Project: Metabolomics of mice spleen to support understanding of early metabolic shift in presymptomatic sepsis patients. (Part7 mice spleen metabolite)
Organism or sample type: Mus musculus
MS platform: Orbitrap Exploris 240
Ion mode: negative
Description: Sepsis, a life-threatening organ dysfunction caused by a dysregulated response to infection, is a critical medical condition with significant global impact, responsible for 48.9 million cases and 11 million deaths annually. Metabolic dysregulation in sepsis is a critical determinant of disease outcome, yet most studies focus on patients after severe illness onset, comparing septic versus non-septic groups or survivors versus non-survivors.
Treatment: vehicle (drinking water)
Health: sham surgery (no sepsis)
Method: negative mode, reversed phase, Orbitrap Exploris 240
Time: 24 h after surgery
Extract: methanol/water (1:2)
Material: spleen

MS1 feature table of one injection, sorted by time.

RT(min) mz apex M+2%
6.73 341.935 5.7e4 -
6.73 332.163 5.6e4 -
6.75 121.029 1.3e5 -
6.75 227.104 1.2e5 -
6.75 350.172 1.1e5 -
6.75 604.297 1.0e5 -
6.76 243.135 3.2e5 -
6.76 320.162 2.4e5 -
6.76 492.197 1.6e5 -
6.76 334.177 1.2e5 -
6.76 357.128 1.2e5 -
6.76 414.180 1.1e5 -
6.76 401.241 9.3e4 -
6.76 452.238 9.2e4 -
6.76 374.222 8.4e4 -
6.76 158.082 6.3e4 -
6.76 275.105 6.3e4 -
6.77 125.873 2.9e5 -
6.77 660.279 2.1e5 -
6.77 391.149 2.0e5 -
6.77 217.866 1.8e5 -
6.77 402.021 1.8e5 -
6.77 677.425 8.5e4 -
6.77 207.012 6.9e4 -
6.77 205.840 5.9e4 -
6.77 219.845 5.8e4 -
6.78 307.130 1.8e5 -
6.78 372.214 9.9e4 -
6.78 207.837 6.1e4 -
6.79 162.839 2.1e5 -
6.79 160.842 2.1e5 -
6.79 170.871 2.0e5 -
6.79 127.870 1.7e5 -
6.79 128.878 1.4e5 -
6.79 172.868 1.4e5 -
6.79 132.868 1.3e5 -
6.79 229.874 1.1e5 -
6.79 149.887 1.0e5 -
6.79 344.219 1.0e5 -
6.79 134.865 9.7e4 -
6.79 185.845 9.5e4 -
6.79 157.872 9.4e4 -
6.79 159.066 9.3e4 -
6.79 846.379 6.8e4 -
6.79 331.141 6.5e4 -
6.79 826.459 6.3e4 -
6.79 383.230 6.0e4 -
6.80 215.868 2.8e5 -
6.80 435.238 2.7e5 28
6.80 462.257 1.7e5 -
6.80 155.874 1.3e5 -
6.80 445.267 1.2e5 -
6.80 183.848 1.1e5 -
6.80 506.212 1.0e5 -
6.80 243.890 9.0e4 -
6.80 570.801 8.4e4 -
6.80 187.861 7.0e4 -
6.80 474.189 6.3e4 -
6.80 458.212 5.7e4 -
6.81 364.201 3.4e5 -
6.81 293.114 3.0e5 -
6.81 126.881 2.4e5 -
6.81 391.220 2.4e5 -
6.81 366.198 1.3e5 -
6.81 360.195 1.2e5 -
6.81 465.185 1.0e5 -
6.81 146.961 9.5e4 -
6.81 164.836 7.7e4 -
6.81 428.149 7.0e4 -
6.81 396.211 6.8e4 -
6.81 387.207 6.0e4 -
6.82 461.089 2.6e5 -
6.82 430.160 1.3e5 -
6.82 384.155 1.1e5 -
6.82 416.091 8.6e4 -
6.82 348.156 6.8e4 -
6.82 459.294 6.7e4 -
6.83 428.202 2.7e5 -
6.83 594.330 2.5e5 -
6.83 357.214 2.0e5 -
6.83 890.943 1.5e5 -
6.83 112.988 8.7e4 -
6.83 271.065 6.0e4 -
6.85 886.394 3.9e5 -
6.85 330.204 3.6e5 -
6.85 367.052 3.0e5 -
6.85 903.496 2.8e5 -
6.85 413.131 2.7e5 -
6.85 445.068 2.6e5 -
6.85 313.132 2.3e5 -
6.85 418.084 2.0e5 100
6.85 403.027 1.8e5 45
6.85 523.011 1.5e5 -
6.85 376.073 1.4e5 -
6.85 230.140 1.3e5 -
6.85 608.230 1.2e5 -
6.85 393.125 1.2e5 -
6.85 926.499 1.1e5 -
6.85 513.056 1.1e5 -
6.85 321.163 1.0e5 -
